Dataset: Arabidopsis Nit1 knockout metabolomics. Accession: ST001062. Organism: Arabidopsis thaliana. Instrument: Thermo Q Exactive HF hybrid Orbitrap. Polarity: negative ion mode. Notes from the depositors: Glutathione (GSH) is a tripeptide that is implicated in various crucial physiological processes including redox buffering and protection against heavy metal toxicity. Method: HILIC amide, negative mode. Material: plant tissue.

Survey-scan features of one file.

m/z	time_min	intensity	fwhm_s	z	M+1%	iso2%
168.8863	11.86	2.1e6	8	-	-	-
149.9119	11.86	2.4e5	88	-	-	-
222.8296	11.89	2.7e5	170	-	-	-
133.0132	11.91	4.0e5	4	-	-	-
168.8863	11.94	1.8e6	2	-	-	-
101.0232	11.94	4.0e5	7	-	-	-
239.9037	11.94	1.7e6	97	-	-	-
170.8834	11.94	6.2e5	119	-	-	-
60.4744	11.94	3.0e5	98	-	-	-
103.9188	11.97	4.3e5	69	-	-	-
132.8668	11.97	2.7e5	2	-	-	-
143.8642	11.98	2.3e5	85	-	-	-
168.8863	11.98	2.0e6	39	-	-	-
212.8844	11.98	9.0e5	115	-	-	-
122.8929	11.98	4.6e5	82	-	-	-
224.8268	11.98	2.5e5	173	-	-	-
112.9847	12.01	4.9e5	2	-	-	-
193.9102	12.02	2.6e5	86	-	-	-
101.0232	12.04	4.6e5	6	-	-	-
133.0132	12.09	4.2e5	12	-	-	-
186.8971	12.09	4.0e5	110	-	-	-
132.8668	12.16	2.5e5	13	-	-	-
101.0232	12.18	4.1e5	7	-	-	-
141.8671	12.23	3.4e5	74	-	-	-
112.9847	12.25	5.4e5	2	-	-	-
128.0343	12.27	1.9e6	132	-	-	-
101.0232	12.27	4.0e5	5	-	-	-
275.9975	12.27	3.3e5	99	-	-	-
133.0132	12.33	4.3e5	13	-	-	-
116.9274	12.33	2.4e5	16	-	-	-
101.0232	12.37	3.3e5	9	-	-	-
122.8929	12.45	3.3e5	8	-	-	-
133.0132	12.46	4.5e5	7	-	-	-
133.0132	12.50	4.8e5	10	-	-	-
122.8929	12.52	3.3e5	32	-	-	-
168.8863	12.64	1.5e6	27	-	-	-
116.9274	12.64	2.6e5	16	-	-	-
395.8821	12.70	2.6e5	82	-	-	-
132.8668	12.70	2.2e5	27	-	-	-
103.9188	12.71	2.3e5	5	-	-	-
133.0132	12.74	4.8e5	4	-	-	-
133.0132	12.79	4.9e5	4	-	-	-
100.9324	12.85	2.3e5	67	-	-	-
129.9747	12.88	2.4e5	39	-	-	-
133.0132	12.89	5.0e5	7	-	-	-
112.9845	12.93	5.3e5	15	-	-	-
101.0232	12.96	2.8e5	4	-	-	-
100.9324	12.99	2.8e5	7	-	-	-
101.0232	13.02	2.7e5	6	-	-	-
133.0132	13.03	5.0e5	10	-	-	-
100.9324	13.06	2.9e5	9	-	-	-
116.9274	13.07	3.2e5	7	-	-	-
112.9847	13.12	5.0e5	3	-	-	-
101.0232	13.12	2.6e5	5	-	-	-
133.0132	13.13	5.1e5	7	-	-	-
101.0232	13.15	3.2e5	6	1	3	-
240.9021	13.16	1.1e6	173	-	-	-
116.9274	13.16	3.6e5	5	-	-	-
486.8771	13.16	3.1e5	75	-	-	-
146.9693	13.19	2.3e5	2	-	-	-
316.9214	13.22	8.5e5	90	-	-	-
168.8863	13.22	5.9e5	23	-	-	-
245.8948	13.22	2.5e6	109	-	-	-
134.8936	13.23	2.2e5	11	-	-	-
100.9324	13.24	3.3e5	6	-	-	-
129.9747	13.25	2.2e5	14	-	-	-
401.8992	13.26	6.4e5	80	-	-	-
247.8924	13.26	3.5e5	95	-	-	-
101.0232	13.26	2.9e5	3	-	-	-
244.8970	13.26	2.3e5	108	-	-	-
112.9847	13.27	4.5e5	4	-	-	-
161.9128	13.28	3.3e5	41	-	-	-
133.0132	13.29	4.8e5	6	-	-	-
116.9274	13.30	4.0e5	9	-	-	-
112.9847	13.33	4.4e5	2	-	-	-
100.9325	13.33	3.6e5	2	-	-	-
161.9128	13.35	3.4e5	6	-	-	-
134.8936	13.35	2.3e5	7	-	-	-
133.0132	13.36	5.1e5	3	-	-	-
116.9274	13.40	4.0e5	5	-	-	-
112.9847	13.41	4.5e5	2	1	2	-
100.9325	13.42	4.0e5	5	-	-	-
162.9391	13.45	2.5e5	51	-	-	-
231.9434	13.53	1.5e6	110	-	-	-
133.0132	13.53	4.7e5	8	-	-	-
128.0343	13.55	2.1e6	59	-	-	-
116.9274	13.56	4.8e5	13	-	-	-
133.0132	13.59	4.7e5	4	-	-	-
100.9326	13.59	4.6e5	4	-	-	-
100.9324	13.61	5.4e5	4	-	-	-
161.9128	13.61	4.2e5	12	-	-	-
161.9128	13.66	4.2e5	4	-	-	-
134.8936	13.66	3.4e5	17	-	-	-
119.9459	13.66	2.2e5	5	-	-	-
162.9391	13.71	3.0e5	17	-	-	-
133.0132	13.73	4.4e5	4	-	-	-
100.9325	13.76	6.5e5	7	-	-	-
112.9846	13.77	4.1e5	3	-	-	-
417.8733	13.78	2.3e5	70	-	-	-
116.9274	13.82	5.9e5	12	-	-	-
101.0232	13.83	2.3e5	8	-	-	-
161.9128	13.84	4.6e5	22	-	-	-
133.0132	13.84	4.3e5	5	-	-	-
218.8762	13.90	2.2e5	108	-	-	-
100.9325	13.91	6.9e5	2	-	-	-
133.0132	13.95	3.8e5	2	-	-	-
119.9459	13.98	2.4e5	6	-	-	-
128.0343	14.01	2.0e6	13	-	-	-
115.9196	14.01	2.9e5	11	-	-	-
134.8938	14.08	4.2e5	2	-	-	-
128.0343	14.08	2.1e6	9	-	-	-
161.9128	14.08	5.0e5	7	-	-	-
133.0132	14.08	4.0e5	9	-	-	-
115.9196	14.08	3.0e5	4	-	-	-
134.8936	14.13	4.4e5	6	-	-	-
162.9391	14.13	3.9e5	43	-	-	-
265.9123	14.13	3.4e5	74	1	13	-
119.9459	14.13	2.4e5	3	-	-	-
144.9225	14.14	3.5e5	27	-	-	-
115.9196	14.15	3.6e5	3	-	-	-
119.9459	14.17	2.4e5	3	-	-	-
115.9196	14.19	3.4e5	1	-	-	-
161.9128	14.22	4.8e5	3	-	-	-
134.8938	14.24	4.6e5	4	-	-	-
119.9459	14.24	2.6e5	4	-	-	-
144.9225	14.25	3.8e5	4	-	-	-
133.0132	14.25	3.6e5	3	-	-	-
115.9196	14.27	4.3e5	3	-	-	-
134.8936	14.30	4.5e5	12	-	-	-
119.9459	14.30	2.9e5	4	-	-	-
128.0343	14.31	2.1e6	9	-	-	-
115.9196	14.31	4.8e5	3	-	-	-
153.8677	14.31	2.3e5	66	-	-	-
144.9225	14.34	5.2e5	6	-	-	-
133.0132	14.34	3.7e5	6	-	-	-
161.9128	14.38	4.6e5	9	-	-	-
134.8936	14.38	4.1e5	4	-	-	-
101.9326	14.38	2.4e5	17	-	-	-
128.0343	14.41	2.2e6	10	-	-	-
101.9326	14.41	2.4e5	2	-	-	-
112.9846	14.42	4.3e5	2	-	-	-
101.9326	14.48	2.9e5	4	-	-	-
144.9225	14.49	7.7e5	5	-	-	-
161.9128	14.52	3.8e5	12	-	-	-
144.9225	14.53	8.2e5	3	-	-	-
162.9391	14.53	3.2e5	5	-	-	-
115.9196	14.55	8.7e5	14	-	-	-
128.0343	14.56	2.0e6	3	-	-	-
134.8937	14.56	4.3e5	5	-	-	-
133.0132	14.56	4.2e5	18	-	-	-
144.9225	14.57	8.9e5	2	-	-	-
112.9845	14.57	4.5e5	7	-	-	-
134.8936	14.61	5.2e5	7	-	-	-
144.9225	14.61	9.7e5	3	-	-	-
115.9196	14.64	9.9e5	5	-	-	-
128.0343	14.66	2.1e6	9	-	-	-
161.9128	14.73	3.3e5	16	-	-	-
134.8936	14.76	5.2e5	4	-	-	-
118.9232	14.76	2.3e5	6	-	-	-
115.9196	14.78	1.2e6	9	-	-	-
121.9430	14.78	2.4e5	14	-	-	-
101.9326	14.79	4.6e5	13	-	-	-
134.8936	14.86	5.1e5	5	-	-	-
98.9380	14.89	2.2e5	7	-	-	-
115.9196	14.89	1.2e6	7	-	-	-
144.9225	14.89	1.2e6	17	-	-	-
128.0343	14.91	2.1e6	8	-	-	-
134.8936	14.96	5.4e5	5	-	-	-
92.9268	14.96	2.4e5	7	-	-	-
